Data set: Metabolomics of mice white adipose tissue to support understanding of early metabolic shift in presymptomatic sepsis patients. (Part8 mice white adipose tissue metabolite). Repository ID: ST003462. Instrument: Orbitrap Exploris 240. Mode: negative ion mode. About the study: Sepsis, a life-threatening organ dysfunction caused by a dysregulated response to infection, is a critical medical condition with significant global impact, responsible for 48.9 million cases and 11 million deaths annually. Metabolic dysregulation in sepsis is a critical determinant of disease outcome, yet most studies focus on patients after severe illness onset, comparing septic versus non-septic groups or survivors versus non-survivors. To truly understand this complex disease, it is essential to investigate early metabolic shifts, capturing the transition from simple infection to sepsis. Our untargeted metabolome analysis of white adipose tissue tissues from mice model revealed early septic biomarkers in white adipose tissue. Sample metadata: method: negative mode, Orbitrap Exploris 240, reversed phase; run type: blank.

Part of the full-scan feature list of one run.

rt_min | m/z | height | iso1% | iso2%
13.04 | 766.053 | 3.1e4 | - | -
13.04 | 507.876 | 2.9e4 | - | -
13.04 | 168.836 | 2.9e4 | - | -
13.05 | 790.696 | 4.2e4 | - | -
13.05 | 451.808 | 3.3e4 | - | -
13.05 | 123.911 | 2.8e4 | - | -
13.05 | 522.776 | 2.6e4 | - | -
13.06 | 544.819 | 4.4e4 | - | -
13.06 | 308.864 | 4.3e4 | - | -
13.06 | 209.919 | 3.9e4 | - | -
13.06 | 690.750 | 3.0e4 | - | -
13.06 | 336.879 | 2.7e4 | - | -
13.06 | 324.908 | 2.7e4 | - | -
13.07 | 191.932 | 4.6e4 | - | -
13.07 | 660.824 | 4.3e4 | - | -
13.07 | 403.850 | 3.6e4 | - | -
13.07 | 340.203 | 3.3e4 | - | -
13.07 | 130.984 | 3.1e4 | - | -
13.07 | 328.891 | 3.0e4 | - | -
13.08 | 320.834 | 3.6e4 | - | -
13.08 | 119.033 | 3.3e4 | - | -
13.08 | 285.853 | 3.1e4 | - | -
13.09 | 319.890 | 3.7e4 | - | -
13.09 | 678.796 | 3.5e4 | - | -
13.09 | 398.887 | 3.4e4 | - | -
13.09 | 404.955 | 3.3e4 | - | -
13.09 | 330.899 | 3.2e4 | - | -
13.11 | 259.872 | 5.8e4 | - | -
13.11 | 201.867 | 4.4e4 | - | -
13.11 | 304.915 | 4.3e4 | - | -
13.11 | 276.897 | 3.7e4 | - | -
13.11 | 202.929 | 3.7e4 | - | -
13.11 | 165.894 | 3.1e4 | - | -
13.12 | 237.959 | 3.2e4 | - | -
13.12 | 617.767 | 3.0e4 | - | -
13.13 | 224.909 | 3.8e4 | - | -
13.14 | 219.951 | 1.1e5 | - | -
13.14 | 657.716 | 3.5e4 | - | -
13.14 | 598.854 | 2.9e4 | - | -
13.14 | 394.818 | 2.8e4 | - | -
13.15 | 463.890 | 4.3e4 | - | -
13.15 | 114.949 | 3.7e4 | - | -
13.15 | 327.906 | 3.3e4 | - | -
13.15 | 418.846 | 3.3e4 | - | -
13.15 | 306.859 | 3.2e4 | - | -
13.15 | 355.849 | 3.2e4 | - | -
13.15 | 137.896 | 3.1e4 | - | -
13.15 | 208.977 | 3.0e4 | - | -
13.15 | 166.920 | 2.8e4 | - | -
13.15 | 191.937 | 2.6e4 | - | -
13.16 | 324.908 | 3.7e4 | - | -
13.16 | 147.942 | 3.5e4 | - | -
13.17 | 321.872 | 4.1e4 | - | -
13.17 | 660.710 | 3.7e4 | - | -
13.17 | 507.876 | 3.4e4 | - | -
13.17 | 203.074 | 3.4e4 | - | -
13.17 | 616.767 | 3.3e4 | - | -
13.17 | 117.000 | 3.1e4 | - | -
13.17 | 344.864 | 2.6e4 | - | -
13.17 | 130.939 | 2.6e4 | - | -
13.18 | 89.941 | 5.7e4 | - | -
13.18 | 235.827 | 5.4e4 | - | -
13.18 | 135.895 | 3.5e4 | - | -
13.18 | 174.952 | 3.1e4 | - | -
13.18 | 250.900 | 2.7e4 | - | -
13.19 | 541.823 | 4.1e4 | - | -
13.19 | 271.874 | 3.9e4 | - | -
13.19 | 184.890 | 3.6e4 | - | -
13.19 | 172.893 | 2.9e4 | - | -
13.19 | 314.848 | 2.8e4 | - | -
13.19 | 583.810 | 2.6e4 | - | -
13.19 | 267.934 | 2.5e4 | - | -
13.20 | 266.896 | 3.6e4 | - | -
13.20 | 306.925 | 3.4e4 | - | -
13.21 | 230.905 | 4.5e4 | - | -
13.21 | 147.935 | 3.8e4 | - | -
13.21 | 525.771 | 2.9e4 | - | -
13.21 | 128.871 | 2.9e4 | - | -
13.21 | 118.993 | 2.8e4 | - | -
13.23 | 384.874 | 4.7e4 | - | -
13.23 | 265.148 | 4.3e4 | - | -
13.23 | 365.884 | 3.9e4 | - | -
13.23 | 337.876 | 3.2e4 | - | -
13.23 | 576.862 | 3.2e4 | - | -
13.23 | 369.877 | 3.2e4 | - | -
13.23 | 527.808 | 3.0e4 | - | -
13.24 | 233.890 | 5.2e4 | - | -
13.24 | 426.104 | 3.7e4 | - | -
13.24 | 630.765 | 3.3e4 | - | -
13.24 | 517.780 | 3.0e4 | - | -
13.24 | 231.939 | 3.0e4 | - | -
13.24 | 134.988 | 2.8e4 | - | -
13.24 | 350.858 | 2.6e4 | - | -
13.25 | 236.920 | 3.6e4 | - | -
13.25 | 221.842 | 3.2e4 | - | -
13.25 | 483.792 | 3.1e4 | - | -
13.25 | 276.896 | 3.0e4 | - | -
13.25 | 214.880 | 2.9e4 | - | -
13.25 | 678.797 | 2.6e4 | - | -
13.26 | 248.922 | 4.1e4 | - | -
13.26 | 157.863 | 3.8e4 | - | -
13.26 | 482.811 | 3.2e4 | - | -
13.26 | 388.890 | 2.7e4 | - | -
13.27 | 145.923 | 9.5e4 | - | -
13.27 | 550.800 | 4.4e4 | - | -
13.27 | 222.841 | 4.1e4 | - | -
13.27 | 414.851 | 4.1e4 | - | -
13.27 | 292.883 | 3.3e4 | - | -
13.27 | 860.678 | 3.1e4 | - | -
13.27 | 336.879 | 2.9e4 | - | -
13.27 | 597.790 | 2.7e4 | - | -
13.27 | 148.939 | 2.7e4 | - | -
13.27 | 265.893 | 2.5e4 | - | -
13.28 | 306.908 | 3.7e4 | - | -
13.28 | 433.872 | 3.4e4 | - | -
13.28 | 327.906 | 3.3e4 | - | -
13.28 | 137.896 | 3.0e4 | - | -
13.28 | 209.928 | 2.7e4 | - | -
13.29 | 162.934 | 3.9e4 | - | -
13.29 | 384.935 | 3.7e4 | - | -
13.29 | 128.871 | 3.4e4 | - | -
13.29 | 602.765 | 3.4e4 | - | -
13.29 | 179.903 | 2.9e4 | - | -
13.29 | 123.911 | 2.9e4 | - | -
13.29 | 402.851 | 2.8e4 | - | -
13.29 | 472.812 | 2.8e4 | - | -
13.30 | 136.906 | 3.6e4 | - | -
13.30 | 606.736 | 2.9e4 | - | -
13.30 | 527.808 | 2.8e4 | - | -
13.30 | 342.825 | 2.5e4 | - | -
13.31 | 617.768 | 4.5e4 | - | -
13.31 | 583.812 | 3.3e4 | - | -
13.31 | 237.959 | 3.1e4 | - | -
13.31 | 164.836 | 2.8e4 | - | -
13.32 | 325.907 | 3.9e4 | - | -
13.32 | 187.098 | 3.8e4 | - | -
13.32 | 417.849 | 3.7e4 | - | -
13.32 | 178.904 | 3.4e4 | - | -
13.32 | 100.905 | 3.3e4 | - | -
13.32 | 403.850 | 3.3e4 | - | -
13.32 | 165.894 | 3.0e4 | - | -
13.34 | 318.798 | 3.5e4 | - | -
13.34 | 193.997 | 3.3e4 | - | -
13.34 | 756.740 | 3.2e4 | - | -
13.34 | 156.895 | 2.9e4 | - | -
13.35 | 582.881 | 3.0e4 | - | -
13.35 | 225.905 | 2.9e4 | - | -
13.35 | 456.132 | 2.6e4 | - | -
13.36 | 669.749 | 3.9e4 | - | -
13.36 | 235.827 | 3.6e4 | - | -
13.36 | 100.953 | 3.5e4 | - | -
13.36 | 146.884 | 3.5e4 | - | -
13.36 | 454.135 | 3.4e4 | - | -
13.36 | 408.843 | 3.2e4 | - | -
13.36 | 172.894 | 2.8e4 | - | -
13.37 | 619.767 | 5.2e4 | - | -
13.37 | 266.896 | 3.4e4 | - | -
13.37 | 130.984 | 3.1e4 | - | -
13.37 | 340.203 | 2.7e4 | - | -
13.37 | 463.891 | 2.7e4 | - | -
13.38 | 357.922 | 4.7e4 | - | -
13.38 | 117.000 | 3.3e4 | - | -
13.38 | 344.864 | 3.3e4 | - | -
13.38 | 220.945 | 3.1e4 | - | -
13.38 | 557.813 | 3.0e4 | - | -
13.38 | 166.920 | 2.8e4 | - | -
13.38 | 177.962 | 2.6e4 | - | -
13.39 | 102.934 | 8.9e4 | - | -
13.39 | 89.941 | 3.9e4 | - | -
13.39 | 790.696 | 3.9e4 | - | -
13.39 | 217.859 | 3.1e4 | - | -
13.39 | 264.889 | 2.6e4 | - | -
13.40 | 482.811 | 3.2e4 | - | -
13.40 | 522.777 | 2.9e4 | - | -
13.41 | 101.981 | 3.3e4 | - | -
13.41 | 152.978 | 3.3e4 | - | -
13.42 | 186.934 | 3.9e4 | - | -
13.42 | 204.974 | 3.7e4 | - | -
13.42 | 293.179 | 3.0e4 | - | -
13.42 | 138.899 | 2.9e4 | - | -
13.42 | 246.908 | 2.9e4 | - | -
13.42 | 256.921 | 2.7e4 | - | -
13.43 | 544.819 | 3.9e4 | - | -
13.43 | 195.855 | 3.2e4 | - | -
13.43 | 594.839 | 3.0e4 | - | -
13.45 | 201.867 | 4.6e4 | - | -
13.45 | 660.710 | 3.8e4 | - | -
13.45 | 199.851 | 3.6e4 | - | -
13.45 | 330.827 | 2.8e4 | - | -
13.46 | 380.922 | 5.1e4 | - | -
13.46 | 166.994 | 3.9e4 | - | -
13.46 | 451.808 | 3.9e4 | - | -
13.46 | 209.918 | 3.7e4 | - | -
13.46 | 302.874 | 3.7e4 | - | -
13.46 | 690.750 | 3.5e4 | - | -
13.46 | 305.870 | 3.5e4 | - | -
13.46 | 500.784 | 3.4e4 | - | -
13.46 | 466.796 | 3.2e4 | - | -
13.46 | 127.867 | 3.0e4 | - | -
13.46 | 488.808 | 2.7e4 | - | -
